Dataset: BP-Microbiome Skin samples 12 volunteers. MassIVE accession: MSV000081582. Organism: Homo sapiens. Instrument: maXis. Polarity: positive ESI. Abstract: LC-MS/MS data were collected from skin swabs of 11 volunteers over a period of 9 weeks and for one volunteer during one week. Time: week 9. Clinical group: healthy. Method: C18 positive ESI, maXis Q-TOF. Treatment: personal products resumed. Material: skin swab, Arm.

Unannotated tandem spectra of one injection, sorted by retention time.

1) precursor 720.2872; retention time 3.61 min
169.0964 : 23% / 181.0498 : 100% / 189.0920 : 22% / 205.0686 : 22% / 219.1018 : 22% / 325.1125 : 21% / 328.1232 : 28% / 343.1090 : 29% / 397.1351 : 29% / 436.1972 : 25% / 517.2146 : 21% / 583.7315 : 26% / 674.2520 : 29% / 716.3606 : 29%

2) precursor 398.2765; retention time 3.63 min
95.0479 : 62% / 103.0728 : 58% / 117.0888 : 55% / 125.0942 : 57% / 129.0910 : 56% / 177.1152 : 54% / 202.1075 : 69% / 248.1764 : 50% / 329.1901 : 51% / 337.1145 : 48% / 339.1323 : 50% / 356.0951 : 50% / 381.2470 : 66% / 398.2792 : 100%

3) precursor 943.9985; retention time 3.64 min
257.0959 : 43% / 283.1110 : 34% / 310.1695 : 56% / 349.0738 : 36% / 350.9148 : 40% / 362.1263 : 34% / 370.2364 : 45% / 547.2095 : 34% / 644.2471 : 36% / 730.2186 : 40% / 807.2427 : 33% / 855.1803 : 33% / 910.2492 : 42% / 944.0041 : 100%

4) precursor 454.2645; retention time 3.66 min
93.8867 : 38% / 121.0322 : 31% / 138.0396 : 37% / 155.0728 : 35% / 175.1181 : 42% / 196.0936 : 34% / 197.1138 : 43% / 257.8296 : 37% / 261.1342 : 37% / 265.1361 : 39% / 268.1094 : 32% / 272.0854 : 34% / 403.3075 : 40% / 454.2697 : 100%

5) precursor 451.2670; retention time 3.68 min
141.0478 : 89% / 153.0872 : 91% / 179.0704 : 83% / 182.0783 : 88% / 189.1249 : 85% / 195.1011 : 85% / 224.1418 : 82% / 235.1670 : 100% / 288.0695 : 83% / 309.1201 : 88% / 357.2026 : 85% / 373.9560 : 100% / 376.2083 : 83% / 433.2216 : 83%

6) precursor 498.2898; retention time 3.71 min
113.0585 : 22% / 124.0426 : 23% / 133.0660 : 23% / 133.0842 : 23% / 173.0837 : 46% / 184.0688 : 22% / 217.1058 : 59% / 261.1329 : 52% / 262.1280 : 25% / 333.0536 : 24% / 360.0186 : 22% / 393.2047 : 27% / 481.2590 : 25% / 498.2958 : 100%

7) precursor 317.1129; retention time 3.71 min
84.0773 : 28% / 95.0867 : 32% / 116.9921 : 30% / 147.0843 : 30% / 149.0558 : 27% / 153.0332 : 26% / 173.0906 : 32% / 182.9942 : 27% / 194.0392 : 29% / 202.0199 : 28% / 227.1040 : 28% / 281.1411 : 26% / 282.1453 : 28% / 317.1153 : 100%

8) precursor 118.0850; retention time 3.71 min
100.0186 : 13% / 108.0280 : 13% / 118.0874 : 100%

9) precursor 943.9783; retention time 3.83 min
185.0922 : 70% / 193.0793 : 100% / 232.0617 : 75% / 262.2082 : 73% / 263.0877 : 70% / 283.1544 : 82% / 359.1513 : 78% / 366.1928 : 96% / 480.3274 : 69% / 489.1289 : 74% / 495.2238 : 77% / 538.2065 : 77% / 646.2313 : 87% / 675.3160 : 81%

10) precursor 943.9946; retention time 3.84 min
159.0724 : 34% / 177.0782 : 34% / 195.0734 : 40% / 195.1039 : 38% / 279.0816 : 47% / 324.1780 : 46% / 370.2136 : 36% / 411.1060 : 41% / 448.1569 : 41% / 508.1947 : 33% / 609.1559 : 43% / 627.6790 : 35% / 942.4671 : 38% / 943.9967 : 100%

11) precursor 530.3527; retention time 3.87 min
114.0903 : 83% / 140.0627 : 92% / 161.0643 : 79% / 167.0734 : 75% / 173.1298 : 72% / 181.1193 : 73% / 206.9176 : 76% / 224.1329 : 83% / 234.1256 : 77% / 254.9965 : 100% / 290.0739 : 86% / 458.3181 : 97% / 479.3218 : 75% / 513.3073 : 77%

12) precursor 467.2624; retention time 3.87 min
147.8253 : 80% / 167.0683 : 100% / 181.1246 : 68% / 199.1313 : 94% / 238.1150 : 70% / 245.1355 : 71% / 269.1456 : 80% / 331.1878 : 66% / 337.2643 : 70% / 417.1335 : 90% / 429.2092 : 78% / 430.2229 : 70% / 432.2953 : 75% / 465.2531 : 100%

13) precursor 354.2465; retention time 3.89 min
103.0750 : 100% / 103.0996 : 33% / 123.0834 : 37% / 126.1033 : 40% / 133.0957 : 33% / 135.1609 : 31% / 147.0998 : 33% / 165.1338 : 32% / 235.1455 : 34% / 277.1915 : 32% / 320.1920 : 30% / 321.1745 : 30% / 337.1727 : 41% / 354.2482 : 68%

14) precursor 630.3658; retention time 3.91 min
173.0789 : 77% / 189.1210 : 67% / 191.0050 : 55% / 209.0219 : 55% / 209.0700 : 59% / 209.0909 : 52% / 210.0837 : 53% / 267.1046 : 56% / 305.1539 : 56% / 369.2196 : 65% / 385.1211 : 53% / 417.1582 : 55% / 548.9874 : 56% / 630.3655 : 100%

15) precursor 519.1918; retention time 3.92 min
109.0656 : 45% / 133.0820 : 75% / 135.0870 : 49% / 155.0934 : 46% / 219.1049 : 38% / 225.0356 : 57% / 245.0619 : 38% / 284.9100 : 40% / 293.1800 : 39% / 416.1231 : 39% / 447.2314 : 39% / 471.1787 : 35% / 505.0222 : 41% / 519.1962 : 100%

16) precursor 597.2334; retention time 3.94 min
133.0638 : 88% / 157.0605 : 85% / 173.0645 : 93% / 181.0488 : 81% / 190.0694 : 82% / 223.1312 : 82% / 263.2170 : 95% / 267.1122 : 91% / 323.0838 : 82% / 328.1741 : 85% / 417.1587 : 100% / 543.3061 : 84% / 554.2403 : 82% / 595.2850 : 84%

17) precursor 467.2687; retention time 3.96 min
137.0814 : 24% / 140.0956 : 32% / 155.1034 : 27% / 209.1109 : 22% / 227.1339 : 33% / 267.1143 : 22% / 369.2311 : 24% / 413.2500 : 28% / 439.1170 : 23% / 449.2475 : 26% / 452.1975 : 25% / 465.2438 : 39% / 465.2869 : 27% / 467.2682 : 100%

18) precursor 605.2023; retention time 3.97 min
87.0544 : 72% / 95.0499 : 94% / 123.0769 : 77% / 147.0457 : 78% / 189.0620 : 73% / 191.0627 : 67% / 278.1624 : 81% / 283.1378 : 71% / 325.1773 : 97% / 326.8751 : 82% / 388.1426 : 71% / 396.2525 : 90% / 503.1655 : 100% / 591.0262 : 85%

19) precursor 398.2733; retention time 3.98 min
103.0747 : 33% / 103.0937 : 12% / 116.0736 : 13% / 147.1002 : 40% / 147.1253 : 12% / 165.1186 : 14% / 175.0945 : 16% / 225.1102 : 12% / 227.1010 : 15% / 336.2137 : 11% / 361.1926 : 11% / 365.2198 : 12% / 396.1339 : 11% / 398.2748 : 100%

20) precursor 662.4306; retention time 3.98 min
99.0468 : 38% / 107.9205 : 36% / 147.0987 : 30% / 151.0330 : 31% / 173.1429 : 37% / 174.1094 : 30% / 181.0418 : 54% / 191.0627 : 36% / 193.0804 : 35% / 205.0858 : 34% / 316.0934 : 30% / 550.3298 : 30% / 662.4290 : 39% / 662.4405 : 100%

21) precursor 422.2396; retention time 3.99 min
83.0832 : 41% / 143.0707 : 45% / 151.0794 : 35% / 169.0876 : 49% / 189.1086 : 45% / 194.0724 : 40% / 199.0970 : 100% / 245.1293 : 37% / 265.1685 : 48% / 278.1657 : 41% / 363.2318 : 45% / 387.1998 : 88% / 387.2424 : 41% / 389.2009 : 43%

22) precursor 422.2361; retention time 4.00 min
123.0460 : 47% / 143.0723 : 68% / 187.0909 : 47% / 193.0131 : 45% / 217.0148 : 48% / 217.1086 : 61% / 227.1310 : 100% / 239.1253 : 45% / 245.1386 : 64% / 261.1311 : 58% / 317.1758 : 50% / 389.2086 : 47% / 393.1128 : 51% / 422.2375 : 79%

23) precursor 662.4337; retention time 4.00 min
132.1183 : 38% / 153.0872 : 34% / 164.0423 : 31% / 181.0524 : 31% / 183.0479 : 30% / 209.0811 : 100% / 255.1521 : 29% / 327.2022 : 36% / 337.1109 : 29% / 384.0334 : 34% / 385.1211 : 34% / 415.1366 : 29% / 478.9127 : 32% / 662.4352 : 31%

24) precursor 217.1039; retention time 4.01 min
135.1332 : 74% / 153.1290 : 56% / 155.0142 : 100% / 156.0679 : 67% / 158.1510 : 45% / 171.1371 : 95% / 201.1054 : 52% / 204.0707 : 79% / 217.1014 : 77%

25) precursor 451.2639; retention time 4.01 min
95.0561 : 48% / 114.0669 : 57% / 153.0897 : 53% / 157.0853 : 46% / 163.0788 : 79% / 189.1112 : 54% / 193.1208 : 47% / 210.1211 : 74% / 231.0242 : 47% / 237.1099 : 100% / 238.1641 : 51% / 280.1319 : 48% / 415.2141 : 44% / 449.2213 : 46%

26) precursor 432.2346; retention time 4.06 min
125.0942 : 66% / 163.1092 : 53% / 165.0981 : 66% / 192.0614 : 65% / 203.1460 : 52% / 207.0462 : 57% / 209.1080 : 100% / 227.1758 : 61% / 252.1885 : 51% / 287.1289 : 67% / 394.2723 : 61% / 399.2417 : 51% / 412.1221 : 66% / 413.2699 : 65%

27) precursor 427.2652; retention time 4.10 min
99.0447 : 24% / 103.0820 : 23% / 127.1137 : 30% / 137.0953 : 23% / 144.1122 : 23% / 147.1059 : 23% / 209.1539 : 27% / 213.1083 : 27% / 221.1369 : 24% / 229.1636 : 23% / 357.9618 : 24% / 395.1490 : 22% / 425.2714 : 25% / 427.2645 : 100%

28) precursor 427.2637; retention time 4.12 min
103.0746 : 48% / 133.0706 : 40% / 135.1147 : 42% / 163.1143 : 45% / 184.0714 : 40% / 231.0423 : 40% / 295.1906 : 50% / 309.1620 : 40% / 325.2023 : 51% / 371.2660 : 42% / 372.2473 : 51% / 386.8512 : 45% / 411.3356 : 49% / 427.2699 : 100%

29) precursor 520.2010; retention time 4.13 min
165.1313 : 37% / 174.0989 : 39% / 199.1004 : 43% / 243.1382 : 35% / 285.1046 : 35% / 325.1439 : 100% / 387.1288 : 49% / 443.8033 : 39% / 475.1049 : 40% / 478.1777 : 36% / 505.3349 : 44% / 507.5045 : 39% / 510.0290 : 42% / 520.1970 : 41%

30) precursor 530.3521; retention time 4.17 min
103.0746 : 88% / 131.1011 : 78% / 147.1013 : 79% / 148.1057 : 67% / 165.1312 : 84% / 205.0799 : 67% / 213.0647 : 72% / 226.0773 : 93% / 265.1488 : 75% / 301.1851 : 100% / 303.0855 : 89% / 326.2067 : 73% / 497.3937 : 68% / 514.2665 : 86%

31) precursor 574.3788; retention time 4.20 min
83.0831 : 32% / 103.0755 : 25% / 127.1100 : 28% / 160.0592 : 29% / 165.0547 : 30% / 177.0940 : 22% / 273.1685 : 28% / 313.1032 : 25% / 343.0865 : 24% / 517.1763 : 23% / 519.1606 : 25% / 529.4706 : 29% / 530.2394 : 24% / 574.3782 : 100%

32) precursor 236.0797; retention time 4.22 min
99.0431 : 16% / 133.0500 : 24% / 155.0670 : 31% / 163.0270 : 29% / 166.0780 : 22% / 181.0392 : 19% / 181.0685 : 22% / 192.0670 : 18% / 201.0604 : 18% / 214.0847 : 25% / 218.1086 : 15% / 219.1504 : 23% / 229.0795 : 15% / 236.0802 : 100%

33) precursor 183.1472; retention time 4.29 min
97.9653 : 47% / 113.9584 : 49% / 123.0457 : 41% / 131.9650 : 47% / 141.9619 : 55% / 143.9592 : 39% / 146.0923 : 38% / 148.9704 : 24% / 156.1338 : 30% / 157.1421 : 59% / 159.9647 : 100% / 160.8092 : 31% / 175.0072 : 58% / 183.1468 : 48%

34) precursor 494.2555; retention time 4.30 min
155.0685 : 52% / 157.0874 : 55% / 174.0854 : 48% / 217.1100 : 71% / 261.1792 : 52% / 301.1466 : 59% / 357.2318 : 49% / 389.2021 : 53% / 459.2504 : 61% / 477.2302 : 89% / 478.2243 : 88% / 478.2787 : 49% / 486.1561 : 57% / 494.2568 : 100%

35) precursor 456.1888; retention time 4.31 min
127.1097 : 19% / 145.0513 : 20% / 211.0900 : 17% / 213.8049 : 19% / 219.1015 : 17% / 227.1243 : 18% / 237.1032 : 17% / 261.0887 : 18% / 277.1812 : 16% / 289.2036 : 18% / 349.1101 : 20% / 386.0687 : 15% / 441.1428 : 16% / 456.1852 : 100%

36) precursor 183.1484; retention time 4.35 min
75.8995 : 33% / 96.0759 : 51% / 97.9694 : 93% / 133.9755 : 34% / 137.0882 : 39% / 155.0710 : 43% / 156.1337 : 100% / 159.9686 : 33% / 165.0929 : 33% / 183.1523 : 80%

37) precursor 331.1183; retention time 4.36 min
132.9902 : 51% / 135.1146 : 63% / 136.1170 : 52% / 149.0575 : 100% / 149.1339 : 54% / 157.0877 : 56% / 167.0707 : 58% / 187.0717 : 54% / 222.1135 : 56% / 226.0534 : 70% / 233.1409 : 54% / 255.8318 : 50% / 307.0542 : 54% / 331.1187 : 74%

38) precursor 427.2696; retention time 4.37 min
121.0999 : 75% / 125.1075 : 70% / 140.0686 : 74% / 143.1073 : 94% / 145.1019 : 77% / 167.0245 : 92% / 192.0779 : 77% / 250.9870 : 69% / 352.1475 : 78% / 387.1287 : 91% / 393.2584 : 90% / 395.2003 : 74% / 425.2568 : 100% / 425.2872 : 70%

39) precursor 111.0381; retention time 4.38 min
79.0190 : 47% / 79.0578 : 15% / 87.0027 : 44% / 88.0159 : 10% / 91.0271 : 32% / 96.0116 : 41% / 96.0818 : 24% / 97.0252 : 40% / 100.0294 : 100%

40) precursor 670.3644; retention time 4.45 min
89.0614 : 53% / 111.0425 : 50% / 133.0898 : 64% / 137.0656 : 48% / 155.0654 : 57% / 175.0733 : 53% / 197.0468 : 50% / 217.1011 : 51% / 277.1718 : 58% / 375.1986 : 64% / 477.2261 : 57% / 552.3085 : 51% / 594.1036 : 51% / 670.3654 : 100%

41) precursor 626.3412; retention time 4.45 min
133.0705 : 74% / 140.0712 : 89% / 153.0576 : 57% / 159.0422 : 49% / 179.1342 : 60% / 203.0638 : 47% / 227.1068 : 44% / 268.1158 : 45% / 295.0858 : 49% / 323.0799 : 56% / 337.9435 : 50% / 443.0748 : 47% / 609.3214 : 100% / 626.3493 : 73%

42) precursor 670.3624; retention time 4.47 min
167.0681 : 60% / 173.0815 : 100% / 196.1213 : 52% / 203.1260 : 54% / 248.1261 : 66% / 268.1125 : 53% / 283.0807 : 56% / 311.1819 : 53% / 433.2047 : 97% / 437.1028 : 55% / 456.2899 : 56% / 477.2400 : 66% / 609.3074 : 57% / 667.3117 : 51%

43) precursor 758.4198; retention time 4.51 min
133.0951 : 33% / 155.0814 : 35% / 187.1073 : 35% / 217.1071 : 40% / 265.1620 : 45% / 283.0876 : 32% / 406.1150 : 34% / 411.2389 : 30% / 503.5535 : 37% / 507.4240 : 30% / 620.3690 : 38% / 713.6767 : 32% / 756.2805 : 46% / 758.4113 : 100%

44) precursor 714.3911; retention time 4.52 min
145.0948 : 39% / 161.0567 : 39% / 223.1459 : 55% / 283.1980 : 53% / 322.1588 : 54% / 359.2231 : 46% / 403.2796 : 53% / 433.1879 : 38% / 478.2604 : 47% / 599.6746 : 38% / 612.4722 : 45% / 633.1343 : 41% / 637.1774 : 54% / 714.3871 : 100%

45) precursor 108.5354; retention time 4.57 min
98.0106 : 77% / 98.5125 : 100%

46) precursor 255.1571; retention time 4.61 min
86.8838 : 39% / 105.0323 : 48% / 107.0878 : 59% / 109.0676 : 12% / 121.8449 : 5% / 129.0854 : 46% / 168.9828 : 41% / 195.1392 : 100% / 196.1354 : 46% / 219.2079 : 37% / 238.9470 : 27% / 239.1622 : 42% / 255.1539 : 76%

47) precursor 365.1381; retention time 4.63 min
137.0976 : 80% / 167.0785 : 92% / 167.1093 : 77% / 191.1176 : 100% / 194.1221 : 71% / 209.0419 : 74% / 213.0706 : 77% / 287.1006 : 82% / 298.0162 : 94% / 329.1468 : 68% / 329.8866 : 98% / 345.2218 : 68% / 350.3452 : 74% / 356.2751 : 85%

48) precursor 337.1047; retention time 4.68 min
102.0568 : 59% / 154.0926 : 53% / 186.9090 : 39% / 193.1238 : 40% / 212.0623 : 25% / 249.0794 : 32% / 256.1663 : 57% / 295.0623 : 43% / 297.1455 : 53% / 303.1968 : 33% / 307.1836 : 41% / 313.0262 : 40% / 335.1759 : 50% / 337.1000 : 100%

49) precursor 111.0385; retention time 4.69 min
79.0120 : 52% / 87.0025 : 97% / 88.0030 : 100% / 88.0213 : 87% / 91.0273 : 29% / 97.0281 : 100% / 99.0112 : 85%

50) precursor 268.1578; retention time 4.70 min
132.9974 : 28% / 139.1093 : 38% / 177.0558 : 100% / 210.9637 : 48% / 251.2049 : 48%

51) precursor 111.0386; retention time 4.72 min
74.9242 : 66% / 88.0196 : 70% / 95.9513 : 100%

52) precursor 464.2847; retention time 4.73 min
99.0368 : 45% / 121.0365 : 36% / 140.0556 : 39% / 150.0719 : 41% / 215.1125 : 49% / 238.0812 : 39% / 243.0607 : 41% / 267.1597 : 42% / 290.2024 : 41% / 341.2479 : 36% / 355.1765 : 36% / 429.2392 : 100% / 449.4032 : 44% / 462.2887 : 38%

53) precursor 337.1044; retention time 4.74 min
89.0597 : 83% / 137.0953 : 57% / 139.1067 : 79% / 166.0855 : 57% / 171.0798 : 60% / 193.1235 : 58% / 215.1562 : 57% / 276.1765 : 79% / 298.1020 : 59% / 303.1791 : 79% / 317.2111 : 100% / 319.2857 : 63% / 335.1573 : 58% / 335.2336 : 59%

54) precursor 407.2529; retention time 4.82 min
95.0886 : 59% / 139.0495 : 100% / 140.0672 : 44% / 147.1010 : 37% / 148.1105 : 33% / 154.0947 : 50% / 155.1032 : 45% / 205.1198 : 51% / 249.0601 : 39% / 249.1322 : 38% / 348.8136 : 39% / 350.2370 : 33% / 376.1539 : 53% / 386.1161 : 41%

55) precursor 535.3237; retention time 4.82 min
131.0737 : 27% / 237.0362 : 29% / 237.0944 : 33% / 245.1384 : 24% / 285.0306 : 26% / 289.1398 : 25% / 291.1139 : 28% / 361.2715 : 31% / 417.1655 : 24% / 481.1597 : 24% / 484.3438 : 25% / 518.3187 : 24% / 519.3354 : 24% / 535.3198 : 100%

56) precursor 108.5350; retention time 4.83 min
87.0060 : 55% / 98.5103 : 100% / 104.0424 : 46% / 106.5104 : 14%

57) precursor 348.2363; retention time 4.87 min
107.0858 : 43% / 125.1010 : 52% / 135.0756 : 50% / 139.1069 : 50% / 152.0977 : 45% / 167.0427 : 54% / 170.1297 : 43% / 171.1142 : 47% / 172.1035 : 43% / 182.1214 : 54% / 189.1100 : 100% / 313.1945 : 81% / 329.2049 : 51% / 331.1808 : 46%

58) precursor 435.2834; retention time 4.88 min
101.0611 : 16% / 121.0388 : 28% / 139.0517 : 25% / 153.0860 : 17% / 213.1115 : 26% / 227.1326 : 14% / 307.2603 : 13% / 357.2142 : 14% / 377.0072 : 16% / 384.3221 : 18% / 401.2585 : 23% / 415.3088 : 13% / 433.2578 : 33% / 435.2813 : 100%

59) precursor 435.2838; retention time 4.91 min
139.0475 : 36% / 143.1095 : 31% / 189.1170 : 41% / 203.1049 : 37% / 231.1485 : 40% / 246.9195 : 34% / 259.1628 : 34% / 261.1347 : 39% / 275.1736 : 34% / 317.8068 : 31% / 375.9352 : 42% / 376.2243 : 46% / 433.1809 : 31% / 435.2790 : 100%

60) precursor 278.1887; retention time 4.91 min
129.0947 : 65% / 130.9967 : 67% / 137.0583 : 60% / 145.1046 : 91% / 146.8146 : 48% / 155.0863 : 100% / 159.1202 : 58% / 167.0762 : 53% / 193.0990 : 55% / 216.1843 : 74% / 217.0884 : 85% / 218.1060 : 48% / 219.9683 : 51% / 278.1871 : 91%

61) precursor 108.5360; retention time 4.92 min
87.0044 : 100%

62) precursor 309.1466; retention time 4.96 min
107.0486 : 45% / 137.0611 : 100% / 171.0772 : 47% / 174.0699 : 51% / 174.1303 : 48% / 185.0381 : 62% / 188.0874 : 57% / 207.0833 : 85% / 229.1034 : 45% / 236.9200 : 51% / 257.1978 : 48% / 291.2029 : 54% / 291.2497 : 46% / 292.2004 : 64%

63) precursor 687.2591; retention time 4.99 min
169.1069 : 39% / 207.0634 : 42% / 221.1902 : 45% / 245.1323 : 36% / 303.0200 : 44% / 321.1248 : 36% / 342.1666 : 35% / 432.7913 : 41% / 491.3518 : 37% / 502.1536 : 49% / 565.3727 : 59% / 684.3245 : 52% / 685.4066 : 47% / 687.2675 : 100%

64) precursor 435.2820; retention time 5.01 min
157.0829 : 49% / 181.1274 : 49% / 246.1607 : 48% / 275.1602 : 48% / 289.0727 : 49% / 337.2024 : 55% / 397.2664 : 50% / 399.2182 : 56% / 410.9530 : 48% / 418.1291 : 52% / 433.2219 : 71% / 433.2578 : 57% / 433.3336 : 67% / 435.2845 : 100%

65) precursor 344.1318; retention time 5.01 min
133.1074 : 50% / 155.1059 : 37% / 163.0865 : 54% / 173.1272 : 57% / 181.1274 : 39% / 193.1624 : 42% / 198.1536 : 37% / 240.2302 : 100% / 258.0884 : 57% / 310.0962 : 37% / 327.2564 : 46% / 342.1448 : 41% / 342.2294 : 48% / 344.1353 : 46%

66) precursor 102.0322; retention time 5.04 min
88.0211 : 100% / 97.0251 : 84% / 99.8795 : 7%

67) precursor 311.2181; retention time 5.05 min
109.1028 : 36% / 110.0267 : 37% / 139.0715 : 47% / 153.0502 : 30% / 157.1001 : 33% / 168.1052 : 41% / 202.1129 : 30% / 213.1169 : 47% / 258.0624 : 37% / 292.2105 : 34% / 293.1680 : 40% / 293.2128 : 100% / 299.1805 : 30% / 311.2169 : 70%

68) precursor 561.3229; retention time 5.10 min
138.0979 : 62% / 175.1364 : 66% / 245.1314 : 59% / 265.1489 : 54% / 279.1643 : 87% / 312.1576 : 67% / 356.2112 : 55% / 366.2346 : 69% / 395.4612 : 59% / 401.2231 : 62% / 415.2326 : 65% / 425.2519 : 56% / 543.3423 : 66% / 559.2894 : 100%

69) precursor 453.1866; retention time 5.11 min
125.0585 : 79% / 127.1122 : 83% / 131.0897 : 91% / 184.0750 : 98% / 213.0821 : 83% / 227.0319 : 100% / 254.9233 : 100% / 261.1855 : 74% / 267.0459 : 89% / 300.1200 : 88% / 356.7967 : 70% / 358.8386 : 71% / 414.8302 : 74% / 428.1017 : 74%

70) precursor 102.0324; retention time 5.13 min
79.1251 : 43% / 84.0499 : 6% / 88.0222 : 100% / 88.5252 : 45% / 90.5233 : 42% / 94.5428 : 10% / 97.0298 : 67% / 98.3496 : 12% / 99.5287 : 74%

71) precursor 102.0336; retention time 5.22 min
79.0176 : 100% / 88.0220 : 73% / 89.0221 : 32% / 97.0262 : 34% / 100.0344 : 35%

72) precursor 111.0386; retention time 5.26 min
87.0043 : 100% / 92.1039 : 54% / 96.0078 : 70% / 96.0253 : 14% / 97.0253 : 96%

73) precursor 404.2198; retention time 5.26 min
114.0542 : 48% / 139.1091 : 44% / 225.1519 : 47% / 242.9337 : 56% / 247.1003 : 45% / 286.2000 : 56% / 289.1807 : 43% / 301.1922 : 40% / 330.9273 : 43% / 331.1289 : 100% / 332.1616 : 44% / 361.0641 : 50% / 385.2576 : 44% / 387.1934 : 89%

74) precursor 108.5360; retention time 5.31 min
93.6941 : 22% / 97.5114 : 38% / 98.5122 : 100%

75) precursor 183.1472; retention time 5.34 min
97.9678 : 39% / 121.1481 : 29% / 154.0603 : 45% / 156.1381 : 46% / 157.1327 : 28% / 159.9635 : 39% / 162.0067 : 24% / 183.1473 : 100%

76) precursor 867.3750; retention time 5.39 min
120.0871 : 22% / 193.1209 : 24% / 264.1530 : 26% / 393.2998 : 24% / 419.2027 : 28% / 437.1895 : 27% / 449.2981 : 21% / 453.1659 : 100% / 453.2550 : 34% / 455.1515 : 26% / 456.2479 : 28% / 650.9857 : 23% / 778.1400 : 23% / 796.7773 : 23%

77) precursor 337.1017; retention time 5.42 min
139.0457 : 28% / 140.0696 : 25% / 213.1430 : 24% / 251.2390 : 33% / 259.1526 : 25% / 275.0741 : 23% / 275.2093 : 24% / 279.0946 : 7% / 306.1213 : 34% / 319.2855 : 23% / 331.2273 : 20% / 335.2148 : 34% / 337.0982 : 100%

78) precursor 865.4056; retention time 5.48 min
121.0278 : 84% / 217.1110 : 77% / 375.1101 : 84% / 389.1788 : 99% / 409.3664 : 81% / 433.2115 : 99% / 434.2151 : 83% / 491.2902 : 100% / 532.1776 : 77% / 649.3112 : 84% / 650.3466 : 79% / 768.1901 : 84% / 799.8774 : 77% / 861.5228 : 80%

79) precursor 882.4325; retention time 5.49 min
155.0686 : 49% / 176.0822 : 38% / 217.1122 : 48% / 223.1280 : 34% / 389.1710 : 44% / 406.2472 : 32% / 433.3208 : 34% / 471.1355 : 35% / 698.5110 : 34% / 701.2089 : 41% / 822.3820 : 56% / 865.4093 : 73% / 866.4246 : 43% / 882.4392 : 100%

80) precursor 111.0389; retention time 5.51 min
88.0215 : 97% / 96.0078 : 87% / 96.9822 : 32% / 97.0037 : 100% / 97.0288 : 69% / 99.0131 : 90% / 100.0294 : 74%

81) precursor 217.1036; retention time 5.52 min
90.9759 : 43% / 97.0977 : 61% / 111.0446 : 33% / 143.0854 : 18% / 177.9812 : 22% / 181.1137 : 33% / 207.1147 : 19% / 217.0997 : 100%

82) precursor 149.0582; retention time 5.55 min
105.0351 : 71% / 107.9514 : 15% / 113.9586 : 13% / 149.0601 : 100%

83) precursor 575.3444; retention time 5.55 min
128.0575 : 56% / 165.1261 : 68% / 179.0703 : 52% / 213.1112 : 50% / 227.1248 : 100% / 249.1575 : 49% / 299.1359 : 58% / 337.1001 : 64% / 364.2097 : 53% / 478.3992 : 54% / 531.4851 : 58% / 539.3620 : 49% / 572.3613 : 56% / 573.3938 : 50%

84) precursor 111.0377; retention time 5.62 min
77.3998 : 8% / 81.5267 : 60% / 90.5233 : 98% / 98.5101 : 100% / 99.0155 : 94% / 99.5304 : 96% / 100.0304 : 54% / 108.5347 : 45%

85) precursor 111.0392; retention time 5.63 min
74.9775 : 76% / 79.0172 : 53% / 83.0886 : 100% / 90.9456 : 12% / 97.0370 : 100%

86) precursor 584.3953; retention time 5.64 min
99.0428 : 28% / 101.0551 : 28% / 213.1200 : 27% / 284.1910 : 100% / 286.1909 : 28% / 289.1527 : 28% / 318.2174 : 35% / 337.1182 : 28% / 369.7813 : 34% / 389.1851 : 28% / 397.2225 : 29% / 427.2057 : 28% / 517.1019 : 27% / 582.3734 : 55%

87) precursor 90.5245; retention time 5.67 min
88.0260 : 100% / 90.5272 : 62%

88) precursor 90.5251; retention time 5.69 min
79.0145 : 47% / 79.7860 : 13% / 88.0239 : 100% / 90.5271 : 54%

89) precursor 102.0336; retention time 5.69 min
88.0224 : 100% / 90.0171 : 45% / 90.5252 : 12% / 97.0233 : 23% / 99.5291 : 38%

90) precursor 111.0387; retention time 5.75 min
87.0044 : 49% / 88.0202 : 100% / 90.8624 : 25% / 92.9875 : 57% / 93.9774 : 12% / 97.0313 : 57% / 98.8966 : 18% / 99.0133 : 58%

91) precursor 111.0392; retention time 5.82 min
87.0044 : 55% / 88.0202 : 62% / 88.0421 : 25% / 91.8980 : 31% / 96.0069 : 52% / 97.0266 : 78% / 99.0093 : 50% / 100.0087 : 47% / 100.0314 : 100% / 106.0126 : 59%
